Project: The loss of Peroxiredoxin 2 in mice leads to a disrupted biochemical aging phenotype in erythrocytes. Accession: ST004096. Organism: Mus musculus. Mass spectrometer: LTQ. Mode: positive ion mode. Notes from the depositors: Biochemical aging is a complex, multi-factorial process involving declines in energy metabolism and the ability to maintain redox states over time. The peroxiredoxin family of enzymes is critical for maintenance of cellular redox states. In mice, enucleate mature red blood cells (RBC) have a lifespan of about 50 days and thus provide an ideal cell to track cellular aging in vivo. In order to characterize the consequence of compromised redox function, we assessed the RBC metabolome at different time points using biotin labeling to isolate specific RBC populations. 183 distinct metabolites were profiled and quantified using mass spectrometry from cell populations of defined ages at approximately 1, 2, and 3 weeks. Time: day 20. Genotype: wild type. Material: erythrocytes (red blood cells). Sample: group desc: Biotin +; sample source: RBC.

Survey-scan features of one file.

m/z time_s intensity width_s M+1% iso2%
211.1 161 1.2e4 5 - -
282.2 161 6.6e3 3 - -
247.1 161 6.1e3 6 - -
358.2 162 5.7e4 2 21 8
258.1 162 2.0e4 2 - -
280.1 162 1.0e4 6 - -
363.2 162 9.8e3 2 - -
267.2 162 9.0e3 3 - -
340.8 162 6.3e3 3 - -
121.2 162 2.5e4 5 - -
372.2 162 1.1e4 2 - -
219.1 163 1.3e4 7 - -
418.4 163 1.2e4 7 - -
209.1 163 3.3e4 2 - -
411.0 163 2.4e4 7 - -
158.2 163 1.6e4 6 - -
156.2 163 2.8e4 2 - -
315.2 163 1.0e4 5 - -
259.9 164 3.4e4 3 - -
383.8 164 2.9e4 2 - -
415.8 164 1.6e4 4 - -
386.3 164 1.6e4 4 - -
654.9 164 1.0e4 2 - -
477.7 164 9.4e3 4 - -
382.0 164 7.1e3 4 - -
365.3 164 6.5e3 4 - -
333.0 164 2.2e4 3 - -
441.6 164 1.8e4 2 - -
384.7 164 1.7e4 2 - -
305.9 164 1.5e4 3 - -
656.1 164 1.5e4 2 - -
415.3 164 1.3e4 4 - -
336.0 164 1.2e4 2 - -
373.3 164 1.1e4 3 - -
862.1 164 9.9e3 2 - -
293.3 164 9.2e3 3 - -
349.1 164 7.8e3 2 - -
326.2 164 7.7e3 4 - -
363.6 164 7.4e3 2 - -
665.7 164 6.8e3 3 - -
479.6 164 6.8e3 2 - -
398.1 165 6.2e4 3 - -
850.0 165 2.0e4 2 - -
231.1 165 1.7e4 5 - -
367.9 165 1.5e4 4 - -
286.2 165 1.4e4 3 - -
373.9 165 1.3e4 2 - -
497.8 165 1.0e4 3 50 -
371.7 165 1.0e4 3 - -
333.9 165 9.7e3 3 - -
126.2 165 9.5e3 10 - -
487.1 165 7.5e3 6 - -
500.1 165 7.4e3 3 - -
449.8 165 7.3e3 2 - -
513.5 165 6.7e3 3 - -
428.1 165 6.7e3 3 - -
421.4 165 6.7e3 2 - -
222.0 165 3.4e4 3 - -
508.6 165 2.1e4 2 - -
330.9 165 2.1e4 4 - -
482.7 165 1.4e4 2 - -
308.0 165 1.2e4 4 - -
312.0 165 1.1e4 3 - -
261.0 165 8.9e3 3 - -
350.7 165 8.6e3 3 - -
339.0 165 7.6e3 3 - -
589.9 165 7.5e3 3 - -
503.1 165 6.9e3 3 - -
484.0 165 8.6e3 3 - -
388.9 165 6.6e3 3 - -
309.2 166 9.7e3 2 - -
408.7 166 9.6e3 4 - -
411.7 167 4.2e4 4 20 -
272.1 167 2.5e4 3 - -
125.2 167 9.5e3 11 - -
328.2 167 7.6e3 3 - -
170.1 167 2.2e4 26 - -
329.2 167 1.2e4 10 - -
274.1 167 1.2e4 5 - -
134.2 167 9.9e3 11 - -
430.2 168 4.8e4 3 25 -
188.1 168 2.9e4 11 - -
401.2 168 9.4e3 3 - -
122.3 168 8.7e3 11 - -
458.8 168 7.9e3 2 19 -
317.1 168 6.5e3 2 - -
252.1 168 3.4e4 2 - -
257.1 168 3.3e4 2 - -
270.1 168 1.4e4 2 - -
318.2 169 1.5e4 2 - -
262.1 169 8.4e3 10 - -
319.2 169 7.5e3 2 - -
453.4 169 7.0e3 5 - -
307.2 169 6.9e3 6 - -
340.2 169 2.1e4 2 38 -
560.2 169 1.5e4 2 26 26
339.2 169 1.4e4 2 - -
547.1 169 7.7e3 3 19 -
411.3 170 3.3e4 3 - -
500.1 170 1.6e4 3 35 19
